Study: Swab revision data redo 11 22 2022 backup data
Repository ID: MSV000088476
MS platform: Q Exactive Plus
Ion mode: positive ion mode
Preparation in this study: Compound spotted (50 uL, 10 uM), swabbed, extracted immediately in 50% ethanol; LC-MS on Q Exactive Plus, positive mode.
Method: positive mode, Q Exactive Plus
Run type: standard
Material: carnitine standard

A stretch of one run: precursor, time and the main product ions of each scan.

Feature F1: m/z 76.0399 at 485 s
1. peak 76.0399 / 100
2. peak 58.0295 / 23
3. peak 58.0659 / 13
4. peak 58.9958 / 1
5. peak 59.6596 / 1
6. peak 57.8919 / 1
7. peak 60.3902 / 1
8. peak 51.8042 / 1
9. peak 67.9383 / 1
10. peak 66.8838 / 1
11. peak 56.0502 / 1

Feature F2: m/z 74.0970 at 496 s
1. peak 74.0970 / 100
2. peak 57.0455 / 27
3. peak 58.0659 / 15
4. peak 59.0737 / 11
5. peak 56.0502 / 6
6. peak 57.0706 / 2
7. peak 71.0683 / 1

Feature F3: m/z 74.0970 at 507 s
1. peak 74.0970 / 100
2. peak 57.0455 / 30
3. peak 58.0658 / 16
4. peak 59.0737 / 11
5. peak 56.0502 / 7
6. peak 57.0706 / 3

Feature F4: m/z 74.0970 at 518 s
1. peak 74.0970 / 100
2. peak 57.0455 / 34
3. peak 58.0659 / 12
4. peak 59.0737 / 10
5. peak 56.0502 / 7
6. peak 57.0706 / 1
7. peak 71.4630 / 1

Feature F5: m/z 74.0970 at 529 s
1. peak 74.0970 / 100
2. peak 57.0455 / 34
3. peak 58.0659 / 14
4. peak 59.0737 / 12
5. peak 56.0502 / 6
6. peak 57.0706 / 1

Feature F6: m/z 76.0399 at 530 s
1. peak 76.0399 / 100
2. peak 58.0295 / 25
3. peak 58.0660 / 13
4. peak 70.8604 / 4

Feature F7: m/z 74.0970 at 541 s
1. peak 74.0970 / 100
2. peak 57.0455 / 33
3. peak 58.0659 / 15
4. peak 59.0737 / 11
5. peak 56.0503 / 5
6. peak 57.0706 / 2

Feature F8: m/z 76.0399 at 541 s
1. peak 76.0399 / 100
2. peak 58.0294 / 22
3. peak 58.0658 / 16
4. peak 71.0882 / 4
5. peak 71.0915 / 3
6. peak 59.6490 / 2

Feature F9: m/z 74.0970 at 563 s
1. peak 74.0970 / 100
2. peak 57.0455 / 16
3. peak 58.0659 / 15
4. peak 59.0737 / 11
5. peak 56.0503 / 3
6. peak 57.0707 / 2

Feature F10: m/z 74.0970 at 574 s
1. peak 74.0970 / 100
2. peak 57.0455 / 17
3. peak 58.0659 / 14
4. peak 59.0737 / 12
5. peak 56.0502 / 2
6. peak 57.0706 / 2

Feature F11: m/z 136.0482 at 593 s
1. peak 91.0546 / 100
2. peak 119.0350 / 67
3. peak 108.0447 / 65
4. peak 92.0500 / 65
5. peak 109.0765 / 56
6. peak 79.8683 / 33
7. peak 96.0685 / 32

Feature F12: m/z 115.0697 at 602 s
1. peak 115.0700 / 100
2. peak 70.0657 / 10
3. peak 73.0765 / 8
4. peak 87.0752 / 7
5. peak 58.0659 / 7
6. peak 72.0813 / 6
7. peak 72.0449 / 4
